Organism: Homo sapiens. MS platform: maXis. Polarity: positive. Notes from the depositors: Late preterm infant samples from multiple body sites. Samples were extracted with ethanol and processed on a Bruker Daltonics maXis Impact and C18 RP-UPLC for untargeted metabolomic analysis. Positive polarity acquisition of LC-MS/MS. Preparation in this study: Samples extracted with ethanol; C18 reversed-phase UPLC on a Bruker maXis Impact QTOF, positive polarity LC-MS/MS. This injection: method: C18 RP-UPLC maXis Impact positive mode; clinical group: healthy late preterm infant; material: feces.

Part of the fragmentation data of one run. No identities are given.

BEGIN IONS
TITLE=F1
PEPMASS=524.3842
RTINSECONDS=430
86.0972 5
104.1086 25
125.0025 6
184.0783 100
185.0815 6
258.1173 3
341.3145 7
506.3742 4
521.3232 2
524.3850 19
END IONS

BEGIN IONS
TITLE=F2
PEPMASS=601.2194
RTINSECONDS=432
89.0605 2
133.0890 3
149.0630 1
158.0861 1
163.0778 1
177.1162 1
233.0847 21
234.0885 2
261.1171 2
365.1454 2
381.1046 24
382.1080 5
479.1779 5
601.2192 100
END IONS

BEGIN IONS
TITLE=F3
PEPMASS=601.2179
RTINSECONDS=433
89.0607 3
133.0883 3
149.0625 2
163.0795 1
177.1147 1
233.0842 17
234.0880 2
261.1169 2
365.1456 1
381.1039 19
382.1087 4
479.1788 11
480.1817 3
601.2175 100
END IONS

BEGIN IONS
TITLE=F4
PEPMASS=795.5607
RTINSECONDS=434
89.0609 1
133.0882 1
177.1173 1
792.6097 1
793.5450 3
795.5615 100
END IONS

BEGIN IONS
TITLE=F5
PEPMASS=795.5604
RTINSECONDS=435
89.0592 1
133.0888 1
177.1151 1
792.6083 1
793.5447 3
795.5601 100
END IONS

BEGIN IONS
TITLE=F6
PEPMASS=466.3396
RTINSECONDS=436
89.0608 7
98.9848 3
133.0886 9
155.0135 7
177.1169 5
294.3231 100
295.3257 24
312.3336 24
313.3368 5
392.3020 7
448.3299 5
463.3132 18
464.3163 6
466.3389 16
END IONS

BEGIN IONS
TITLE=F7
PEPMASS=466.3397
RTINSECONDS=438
71.0866 3
89.0605 12
133.0893 11
155.0138 8
177.1162 4
294.3234 100
295.3263 26
312.3338 22
313.3355 5
392.2998 5
448.3273 6
463.3134 9
464.3203 4
466.3384 11
END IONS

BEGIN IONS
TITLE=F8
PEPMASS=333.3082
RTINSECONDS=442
85.1021 4
89.0607 6
91.0552 64
92.0590 5
105.0338 2
133.0893 3
149.0634 9
240.2752 100
241.2786 20
END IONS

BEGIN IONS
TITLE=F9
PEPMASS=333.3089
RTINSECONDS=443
71.0852 2
85.1022 3
89.0606 4
91.0555 65
92.0590 5
149.0632 4
151.1002 2
240.2753 100
241.2783 19
END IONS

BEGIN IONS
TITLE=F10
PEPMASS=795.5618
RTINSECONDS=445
133.0886 1
795.5619 100
END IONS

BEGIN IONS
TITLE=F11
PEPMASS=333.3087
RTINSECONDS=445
85.1026 4
89.0610 8
91.0554 82
92.0587 7
149.0629 5
151.1003 3
240.2752 100
241.2783 17
END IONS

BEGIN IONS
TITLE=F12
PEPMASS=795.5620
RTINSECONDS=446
133.0885 1
795.5632 100
END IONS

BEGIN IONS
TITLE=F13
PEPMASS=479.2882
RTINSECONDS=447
89.0608 15
133.0884 23
137.0029 44
177.1177 7
191.0152 16
193.0677 6
201.0002 10
219.0113 100
220.0149 9
237.0220 11
275.0754 6
283.1831 9
293.0868 10
349.1511 8
END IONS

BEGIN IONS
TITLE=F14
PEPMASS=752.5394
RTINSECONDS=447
751.5355 100
752.5390 38
END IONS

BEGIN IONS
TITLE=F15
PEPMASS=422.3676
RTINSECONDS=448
134.9874 9
152.9987 41
162.9835 32
180.9946 100
181.9980 4
199.0057 17
237.0591 5
END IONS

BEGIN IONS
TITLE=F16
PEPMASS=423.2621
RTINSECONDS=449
134.9874 11
152.9987 44
162.9835 34
180.9946 100
181.9981 4
199.0056 15
237.0590 5
END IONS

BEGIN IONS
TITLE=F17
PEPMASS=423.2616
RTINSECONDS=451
89.0607 3
133.0891 2
134.9872 12
152.9986 48
162.9834 36
180.9946 100
181.9981 4
199.0056 15
237.0590 4
END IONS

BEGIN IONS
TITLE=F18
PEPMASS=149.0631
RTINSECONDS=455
77.0401 5
95.0501 27
105.0360 100
106.0387 10
149.0615 14
END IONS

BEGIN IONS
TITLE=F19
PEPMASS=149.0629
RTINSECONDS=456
77.0390 17
95.0500 21
105.0364 100
106.0407 7
149.0622 14
END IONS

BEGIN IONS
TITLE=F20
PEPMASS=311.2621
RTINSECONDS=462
95.0481 3
105.0347 34
121.1024 3
149.0302 3
149.0627 100
309.2093 3
311.2617 27
END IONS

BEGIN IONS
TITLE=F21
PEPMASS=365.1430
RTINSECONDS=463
145.0202 4
207.0574 8
243.1059 9
294.2880 5
319.1671 5
335.1999 4
340.2324 4
362.2440 6
362.7450 9
365.1441 100
END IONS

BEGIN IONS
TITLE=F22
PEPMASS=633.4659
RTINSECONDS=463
133.0883 1
261.1151 1
262.1195 1
337.1100 1
409.1340 1
410.1388 1
508.2072 1
630.2509 6
631.2525 2
631.4492 3
633.4662 100
END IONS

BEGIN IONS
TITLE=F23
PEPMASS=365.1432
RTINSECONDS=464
105.0350 8
161.1396 3
181.0413 4
243.1013 6
317.1897 3
319.1570 5
363.2600 3
365.1429 100
END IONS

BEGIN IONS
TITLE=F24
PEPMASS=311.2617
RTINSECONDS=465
81.0732 3
105.0343 39
121.1012 3
149.0618 100
311.2627 16
END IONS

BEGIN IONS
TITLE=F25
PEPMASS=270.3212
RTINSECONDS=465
71.0832 12
83.0857 5
85.1024 9
95.0858 8
135.1193 5
140.0449 7
147.0820 5
149.0505 5
163.0308 6
270.3221 100
END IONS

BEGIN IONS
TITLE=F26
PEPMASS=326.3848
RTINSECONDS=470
184.2095 2
186.2251 20
187.2272 3
326.3847 100
END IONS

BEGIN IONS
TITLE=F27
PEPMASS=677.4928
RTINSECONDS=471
133.0874 1
337.1110 14
338.1151 3
365.0817 1
365.1432 32
366.1469 6
675.4676 1
677.4927 100
END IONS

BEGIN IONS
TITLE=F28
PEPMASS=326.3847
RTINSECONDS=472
184.2094 2
186.2252 22
187.2286 3
326.3847 100
END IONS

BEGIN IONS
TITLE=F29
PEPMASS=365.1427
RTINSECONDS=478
89.0609 4
93.0722 2
105.0349 5
151.0987 4
153.1041 2
163.0808 4
243.1063 6
329.2976 5
336.3006 2
347.3136 19
348.3166 5
363.2641 5
365.1429 100
END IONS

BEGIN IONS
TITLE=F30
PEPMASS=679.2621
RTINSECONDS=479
133.0876 2
337.1114 51
338.1137 11
363.2556 2
365.1426 100
366.1460 22
367.1502 2
677.4913 46
END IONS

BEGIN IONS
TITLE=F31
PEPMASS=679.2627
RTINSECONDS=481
133.0885 2
337.1111 50
338.1135 10
365.1424 100
366.1448 25
367.1483 2
677.4914 74
END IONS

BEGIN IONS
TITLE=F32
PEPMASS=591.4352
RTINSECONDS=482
133.0883 3
333.2862 2
411.3696 100
412.3739 30
413.3771 5
429.3784 4
589.4373 81
591.4417 6
END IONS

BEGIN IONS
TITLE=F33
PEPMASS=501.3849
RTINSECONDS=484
121.0675 2
149.0603 2
165.0933 1
261.1136 2
315.1844 2
498.2952 1
498.3687 4
499.3825 56
501.3845 100
END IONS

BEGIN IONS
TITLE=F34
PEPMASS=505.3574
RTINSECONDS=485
112.0495 1
135.1187 1
147.1185 1
153.1327 1
156.0779 1
161.1404 1
199.1007 1
215.0942 1
337.1700 3
377.2007 1
501.3916 1
502.3881 19
503.3867 6
505.3577 100
END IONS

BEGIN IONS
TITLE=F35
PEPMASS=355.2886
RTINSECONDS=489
105.0348 5
109.1049 4
133.1039 5
353.2356 11
355.2889 100
END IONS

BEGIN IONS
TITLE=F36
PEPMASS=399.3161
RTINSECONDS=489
97.1015 2
149.1349 3
161.1344 2
264.2742 3
380.3173 3
397.2973 13
399.3149 100
END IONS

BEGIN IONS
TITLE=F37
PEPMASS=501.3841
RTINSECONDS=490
121.0640 1
149.0651 2
223.0267 2
261.1158 2
386.1570 2
441.2133 1
442.2218 4
498.2859 13
498.3681 5
499.2897 6
499.3817 59
501.3828 100
END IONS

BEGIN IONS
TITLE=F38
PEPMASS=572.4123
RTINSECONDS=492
87.0415 12
117.0910 22
133.0881 17
152.0726 21
261.1158 58
337.1117 100
338.1149 13
365.1409 34
389.2555 11
447.3059 29
517.2592 13
563.3843 15
569.3978 48
570.4172 20
END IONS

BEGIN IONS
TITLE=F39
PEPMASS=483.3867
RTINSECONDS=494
87.0436 2
133.1000 2
425.2232 9
426.2340 2
480.5508 2
481.2062 5
481.2839 100
481.3660 12
483.3881 36
END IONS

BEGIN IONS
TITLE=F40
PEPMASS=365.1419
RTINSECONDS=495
105.0343 4
243.1025 4
347.3044 6
365.1428 100
END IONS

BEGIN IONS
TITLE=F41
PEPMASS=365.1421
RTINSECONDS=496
105.0319 7
169.1007 6
243.1011 5
347.3094 9
363.2214 5
365.1423 100
END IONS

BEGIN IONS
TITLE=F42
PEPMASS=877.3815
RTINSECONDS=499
89.0590 2
133.0879 3
355.0734 6
356.0747 9
357.0753 10
358.0737 3
863.5921 3
864.6046 2
873.5811 3
874.4360 1
874.5745 3
875.5203 3
875.5955 3
877.3835 100
END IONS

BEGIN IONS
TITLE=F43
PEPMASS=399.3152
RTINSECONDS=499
105.0364 4
133.9712 3
163.0761 3
215.0293 5
397.2968 30
399.3143 100
END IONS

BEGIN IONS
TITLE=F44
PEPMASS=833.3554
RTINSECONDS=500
133.0871 2
147.0499 1
184.0746 2
355.0749 4
356.0742 7
357.0740 9
358.0770 3
819.5700 3
829.5831 1
830.4137 1
830.5246 1
831.5023 2
831.5723 2
833.3571 100
END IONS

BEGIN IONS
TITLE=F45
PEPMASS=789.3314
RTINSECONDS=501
133.0880 2
147.0496 2
184.0762 4
287.0103 1
355.0747 3
356.0762 3
357.0741 9
358.0723 3
445.2399 2
775.5393 1
786.5073 1
787.4769 2
787.5349 2
789.3297 100
END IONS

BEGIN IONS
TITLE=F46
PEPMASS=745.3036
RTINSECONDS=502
89.0606 1
133.0877 1
147.0488 1
286.0171 1
287.0121 1
355.0750 1
356.0771 2
357.0735 6
358.0750 2
359.0739 1
731.5134 1
741.9731 1
743.4506 2
745.3027 100
END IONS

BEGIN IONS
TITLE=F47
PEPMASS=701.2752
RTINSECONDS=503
133.0868 1
147.0483 1
184.0772 2
356.0750 2
357.0739 4
358.0755 1
375.0879 1
687.4871 1
697.4326 1
697.9365 1
698.4816 1
699.4208 2
699.4719 1
701.2751 100
END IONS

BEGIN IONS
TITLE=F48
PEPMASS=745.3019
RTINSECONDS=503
133.0888 1
147.0482 1
184.0788 1
355.0732 2
356.0753 3
357.0732 7
358.0709 2
359.0648 1
731.5168 2
741.4755 1
742.4727 1
743.4424 4
743.5683 1
745.3018 100
END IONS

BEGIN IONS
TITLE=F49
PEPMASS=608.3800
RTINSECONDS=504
89.0592 5
133.0877 5
323.0913 7
367.1187 8
401.2937 5
411.1461 7
445.3208 8
455.1681 5
489.3482 5
499.1980 4
533.3704 8
551.3022 5
605.4501 9
608.3774 100
END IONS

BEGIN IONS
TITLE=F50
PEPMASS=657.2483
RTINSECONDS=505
133.0860 1
169.0267 1
337.1109 4
338.1118 2
339.1183 1
347.2649 1
356.0737 1
357.0735 3
643.4602 1
653.9054 1
654.4194 1
655.3896 1
655.4474 2
657.2480 100
END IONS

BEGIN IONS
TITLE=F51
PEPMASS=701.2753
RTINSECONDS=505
125.0019 1
133.0879 2
147.0480 1
169.0270 1
184.0761 5
337.1100 1
356.0764 1
357.0715 4
365.1384 1
547.3275 1
687.4896 4
697.9415 1
699.4211 5
701.2741 100
END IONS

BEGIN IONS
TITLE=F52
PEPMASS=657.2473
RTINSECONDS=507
133.0888 4
177.1196 1
337.1122 5
338.1195 2
339.1182 1
340.1104 1
357.0751 2
643.4524 2
653.9088 3
654.4183 1
654.4668 2
655.3894 10
655.4580 3
657.2480 100
END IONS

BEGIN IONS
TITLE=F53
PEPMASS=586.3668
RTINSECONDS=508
124.9989 7
133.0877 9
323.0886 9
367.1155 13
411.1464 9
445.3172 6
455.1706 8
489.3460 11
499.1994 7
533.3686 8
577.4025 7
583.3997 10
584.3966 15
586.3665 100
END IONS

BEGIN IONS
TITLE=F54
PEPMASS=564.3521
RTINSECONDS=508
207.1387 18
323.0908 7
367.1191 13
401.2944 14
411.1440 8
445.3214 15
455.1700 8
489.3446 13
533.3676 7
543.2269 8
561.3829 11
561.4312 9
562.3754 10
564.3520 100
END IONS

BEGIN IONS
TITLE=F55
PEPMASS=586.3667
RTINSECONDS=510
169.0286 8
323.0893 9
367.1175 11
411.1444 13
427.3075 8
445.3220 11
455.1689 10
489.3460 8
533.3687 11
559.3871 8
577.3970 13
583.4055 12
584.3949 8
586.3667 100
END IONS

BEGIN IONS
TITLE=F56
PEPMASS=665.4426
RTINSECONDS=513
323.0899 13
337.1109 3
339.2568 4
357.2656 8
365.1400 3
401.2918 24
402.2973 5
445.3198 2
463.2515 2
662.4477 3
663.3928 29
663.4741 9
663.8997 21
665.4439 100
END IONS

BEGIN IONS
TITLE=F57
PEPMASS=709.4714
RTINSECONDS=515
184.0753 14
323.0909 8
337.1107 3
339.2554 3
365.1414 38
366.1431 11
393.3022 3
401.2922 12
402.2950 4
445.3170 5
707.4167 8
707.5067 6
707.9240 5
709.4705 100
END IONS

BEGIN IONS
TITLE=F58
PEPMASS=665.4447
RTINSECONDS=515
279.0641 4
323.0923 10
337.1094 4
357.2660 10
358.2623 2
365.1416 3
401.2956 14
402.2992 3
437.2287 3
445.3214 2
663.3997 20
663.4724 9
663.8942 9
665.4437 100
END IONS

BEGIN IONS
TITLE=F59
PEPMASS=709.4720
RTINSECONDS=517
184.0751 14
279.0620 3
323.0909 10
337.1077 6
357.2680 4
365.1410 41
366.1451 8
401.2927 15
402.2940 4
445.3167 4
706.3933 5
707.4193 5
707.4974 6
709.4713 100
END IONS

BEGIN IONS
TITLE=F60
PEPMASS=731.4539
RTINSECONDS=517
125.0016 2
133.0869 2
141.1655 2
184.0760 17
185.0798 2
185.1953 1
213.0573 1
337.1097 3
365.1420 1
415.2513 4
728.4673 1
729.4387 2
729.5147 4
731.4529 100
END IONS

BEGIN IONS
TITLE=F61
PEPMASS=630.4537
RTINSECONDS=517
115.0758 16
117.0921 65
149.0610 100
150.0671 15
175.1347 38
255.1615 14
313.2038 17
389.2563 36
447.2964 46
505.3380 29
563.3861 21
621.4254 22
627.4512 27
628.4536 17
END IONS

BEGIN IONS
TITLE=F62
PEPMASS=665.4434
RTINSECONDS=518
146.9831 2
279.0648 5
295.2270 3
323.0917 6
325.2052 2
337.1063 3
357.2662 14
358.2696 3
401.2932 8
437.2288 2
663.3992 10
663.4659 11
663.8945 5
665.4431 100
END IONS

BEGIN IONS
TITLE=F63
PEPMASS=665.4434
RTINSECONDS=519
279.0629 5
295.2253 3
313.2350 2
323.0883 6
357.2671 17
358.2672 3
393.2083 3
401.2946 10
402.2953 3
437.2332 3
663.3964 5
663.4741 8
663.8996 4
665.4431 100
END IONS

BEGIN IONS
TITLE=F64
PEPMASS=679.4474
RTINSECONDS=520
149.0630 2
337.1101 44
338.1154 11
365.1404 91
366.1438 22
367.1436 3
676.5068 2
677.4615 3
679.4467 100
END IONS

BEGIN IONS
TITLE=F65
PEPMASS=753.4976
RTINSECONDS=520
184.0756 25
279.0653 2
323.0903 8
357.2649 3
367.1143 5
401.2932 9
402.2927 2
445.3208 5
446.3201 2
463.2552 2
750.5508 2
751.4512 2
751.5253 4
753.4957 100
END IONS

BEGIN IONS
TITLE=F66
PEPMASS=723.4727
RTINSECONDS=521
109.0992 1
133.0869 1
149.0606 4
150.0648 2
151.0681 1
184.0771 3
367.1160 1
459.3413 1
503.3613 1
666.4851 1
720.5287 2
721.3908 2
721.5200 1
723.4723 100
END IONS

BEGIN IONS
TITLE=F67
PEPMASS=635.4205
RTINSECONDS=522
115.0753 1
133.0851 1
149.0628 2
337.1084 2
367.1162 1
411.1410 1
415.3093 1
495.2663 1
621.4263 1
632.3892 1
632.4771 2
633.4130 2
633.4648 2
635.4206 100
END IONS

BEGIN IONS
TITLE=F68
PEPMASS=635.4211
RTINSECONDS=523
89.0601 1
115.0761 1
133.0867 1
149.0622 3
150.0650 2
323.0935 1
325.2003 2
337.1089 1
481.2593 1
632.4172 1
632.4852 1
633.4069 2
633.4705 1
635.4202 100
END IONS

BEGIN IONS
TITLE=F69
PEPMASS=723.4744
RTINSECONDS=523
89.0599 1
133.0879 1
146.9859 1
149.0608 4
150.0652 2
151.1136 1
177.1139 1
184.0736 2
542.4964 1
666.4984 1
720.5174 1
721.3815 5
721.4831 1
723.4732 100
END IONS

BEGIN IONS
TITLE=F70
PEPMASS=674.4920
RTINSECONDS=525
105.0335 5
149.0613 100
150.0645 8
193.0902 2
337.1089 10
365.1412 26
366.1457 3
670.9625 8
671.4694 11
671.9715 2
674.4921 8
END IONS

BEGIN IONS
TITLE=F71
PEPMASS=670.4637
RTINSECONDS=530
117.0917 3
149.0613 19
175.1360 2
389.2596 2
407.2071 4
447.2956 2
505.3422 2
617.3142 2
621.4285 3
667.4540 3
667.5215 7
668.4652 2
668.5186 2
670.4644 100
END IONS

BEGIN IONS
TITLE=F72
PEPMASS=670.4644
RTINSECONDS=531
117.0919 2
149.0616 13
175.1358 2
325.2037 2
389.2563 3
407.2098 9
408.2122 3
447.3007 2
505.3397 3
617.3156 3
667.4509 5
667.5162 6
668.5167 3
670.4643 100
END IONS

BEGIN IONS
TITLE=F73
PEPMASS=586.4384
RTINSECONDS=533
105.0347 4
149.0612 72
150.0645 7
286.1350 3
299.1429 100
300.1454 17
583.4160 3
END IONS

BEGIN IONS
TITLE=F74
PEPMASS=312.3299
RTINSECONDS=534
88.0756 22
105.0335 34
106.0364 3
149.0611 67
150.0630 3
310.3096 4
312.3304 100
END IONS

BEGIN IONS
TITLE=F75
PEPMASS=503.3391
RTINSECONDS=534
149.0603 1
249.1495 1
321.2845 1
381.2960 1
459.3285 17
460.3334 8
461.3350 1
499.3774 1
500.3851 7
501.3806 2
503.3387 100
END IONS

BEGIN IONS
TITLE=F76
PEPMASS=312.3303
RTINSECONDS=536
88.0753 8
105.0329 32
116.9725 3
135.0829 10
136.0845 3
139.9885 5
141.9859 6
149.0610 100
150.0624 4
310.3150 3
312.3301 73
END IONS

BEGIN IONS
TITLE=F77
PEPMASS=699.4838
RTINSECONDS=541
117.0908 2
175.1347 4
184.0757 40
186.1260 2
233.1790 2
313.2027 2
389.2564 2
447.2962 4
505.3371 2
563.3831 2
621.4239 2
679.4620 2
697.4697 1
699.4839 100
END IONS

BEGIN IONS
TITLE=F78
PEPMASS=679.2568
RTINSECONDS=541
87.0446 3
99.0793 3
108.0867 5
115.0754 3
117.0911 6
157.1240 3
175.1366 4
337.1089 45
338.1117 8
365.1404 100
366.1433 22
367.1448 2
END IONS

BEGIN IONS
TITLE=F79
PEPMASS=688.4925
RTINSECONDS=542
99.0802 27
117.0914 100
157.1061 35
175.1346 55
233.1767 33
313.2026 34
331.2141 35
371.2447 28
389.2548 65
447.2961 76
505.3389 62
563.3845 45
621.4250 44
679.4703 36
END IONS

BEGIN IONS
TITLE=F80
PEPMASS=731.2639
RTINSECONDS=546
133.0888 2
149.0580 2
184.0759 38
185.0777 4
415.2784 3
421.2325 2
699.4940 2
728.5078 7
728.9989 5
729.3500 8
729.4357 2
729.5082 7
729.5941 3
731.2656 100
END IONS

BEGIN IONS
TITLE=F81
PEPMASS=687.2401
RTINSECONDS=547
99.0799 10
115.0757 36
117.0911 10
233.1754 6
311.1912 8
387.2388 15
445.2873 7
447.2985 7
503.3225 6
505.3367 7
684.4543 11
684.9545 7
685.4693 11
687.2380 100
END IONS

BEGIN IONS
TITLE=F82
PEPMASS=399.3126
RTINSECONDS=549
95.0845 6
105.0708 4
116.9721 7
117.9620 6
135.1196 8
137.1327 7
147.1167 13
148.9766 6
149.1335 7
161.1348 12
175.1505 6
176.9713 8
397.3831 6
399.3126 100
END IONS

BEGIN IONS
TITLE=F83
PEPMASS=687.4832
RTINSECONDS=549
115.0751 34
117.0888 12
156.0986 7
175.1343 7
311.1835 9
329.1948 8
387.2409 7
445.2822 16
619.4007 7
684.4595 100
684.9609 77
685.4641 42
685.8272 17
685.9519 8
END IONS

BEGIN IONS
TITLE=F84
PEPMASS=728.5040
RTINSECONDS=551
117.0910 4
184.0746 14
186.1273 2
389.2558 4
447.2993 4
505.3414 3
724.9758 11
725.5009 19
725.8372 14
725.9811 2
726.1731 11
726.5029 7
726.8359 3
728.5049 100
END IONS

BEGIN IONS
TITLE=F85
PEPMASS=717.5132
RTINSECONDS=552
117.0913 100
157.1064 39
175.1347 77
184.0738 48
186.1259 26
233.1770 28
313.2017 32
331.2145 25
389.2542 62
447.2962 62
505.3395 61
563.3791 50
621.4229 40
679.4637 47
END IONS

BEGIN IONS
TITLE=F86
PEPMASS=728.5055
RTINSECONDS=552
117.0913 4
175.1350 3
184.0749 10
389.2563 3
447.2946 4
505.3380 3
563.3820 4
621.4221 2
724.9753 6
725.4985 11
725.8361 9
726.1730 6
726.5048 5
728.5048 100
END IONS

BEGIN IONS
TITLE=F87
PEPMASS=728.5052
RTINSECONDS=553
117.0914 4
175.1347 2
184.0751 5
186.1267 3
389.2535 3
447.2964 3
505.3405 3
563.3801 3
621.4186 2
725.5052 7
725.8399 7
726.1703 3
726.5041 2
728.5053 100
END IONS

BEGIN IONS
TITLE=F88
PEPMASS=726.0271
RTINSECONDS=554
117.0920 85
175.1351 69
184.0774 37
233.1771 44
389.2556 43
447.2969 80
505.3405 56
563.3802 45
621.4232 50
679.4653 39
723.3979 98
723.4816 73
724.4048 33
724.4777 100
END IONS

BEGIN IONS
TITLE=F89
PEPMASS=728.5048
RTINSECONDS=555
117.0910 5
184.0757 6
186.1254 2
337.1080 3
389.2550 3
447.2986 4
505.3412 3
563.3784 3
621.4236 3
725.4980 7
725.8359 7
726.1721 4
726.5068 3
728.5049 100
END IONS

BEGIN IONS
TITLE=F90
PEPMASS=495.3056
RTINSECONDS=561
133.0990 4
143.1088 5
184.0750 8
336.8011 4
495.3064 100
END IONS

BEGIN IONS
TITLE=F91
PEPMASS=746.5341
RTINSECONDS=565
115.0750 42
117.0914 100
157.1047 40
175.1347 78
186.1256 39
233.1788 42
313.2044 30
389.2541 88
447.2970 85
505.3369 84
563.3804 61
621.4214 55
679.4649 54
737.5055 40
END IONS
